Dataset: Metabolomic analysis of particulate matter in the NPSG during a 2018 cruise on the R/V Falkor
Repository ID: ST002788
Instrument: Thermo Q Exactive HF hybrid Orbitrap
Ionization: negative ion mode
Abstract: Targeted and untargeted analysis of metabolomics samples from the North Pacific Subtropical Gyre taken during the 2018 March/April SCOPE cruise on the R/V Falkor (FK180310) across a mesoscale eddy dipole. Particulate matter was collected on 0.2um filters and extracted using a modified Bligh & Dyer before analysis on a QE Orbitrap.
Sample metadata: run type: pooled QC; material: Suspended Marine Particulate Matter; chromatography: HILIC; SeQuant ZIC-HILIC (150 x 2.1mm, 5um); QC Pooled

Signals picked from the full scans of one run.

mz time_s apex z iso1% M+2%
150.066 158 5.6e5 - - -
111.055 158 4.8e5 - - -
122.035 158 4.3e5 - - -
124.051 158 4.2e5 - - -
163.062 158 4.2e5 - - -
171.067 158 4.1e5 - - -
147.067 158 3.8e5 - - -
186.078 158 3.7e5 - - -
159.067 158 3.7e5 - - -
60.947 158 3.7e5 - - -
173.082 158 2.9e5 - - -
125.035 158 2.6e5 - - -
191.093 158 1.8e5 - - -
239.140 158 1.5e5 - - -
60.869 159 5.1e5 - - -
61.027 161 2.8e5 - - -
61.037 161 1.4e5 - - -
299.150 161 8.4e4 - - -
148.051 162 5.4e5 - - -
134.035 162 5.0e5 - - -
105.045 162 4.2e5 - - -
107.024 162 4.0e5 - - -
95.024 162 3.7e5 - - -
114.019 162 3.2e5 - - -
96.055 162 2.4e5 - - -
137.940 162 1.3e5 - - -
61.004 164 1.7e5 - - -
307.140 164 9.8e4 - - -
391.198 164 9.6e4 - - -
168.004 165 8.9e4 - - -
121.028 166 2.1e5 - - -
84.008 168 1.5e5 - - -
92.024 169 5.4e5 - - -
171.102 169 1.4e5 - - -
80.916 169 1.4e5 - - -
227.201 169 1.1e5 - - -
80.964 170 3.8e5 - - -
315.145 170 1.3e5 - - -
183.066 170 1.2e5 - - -
305.124 170 1.0e5 - - -
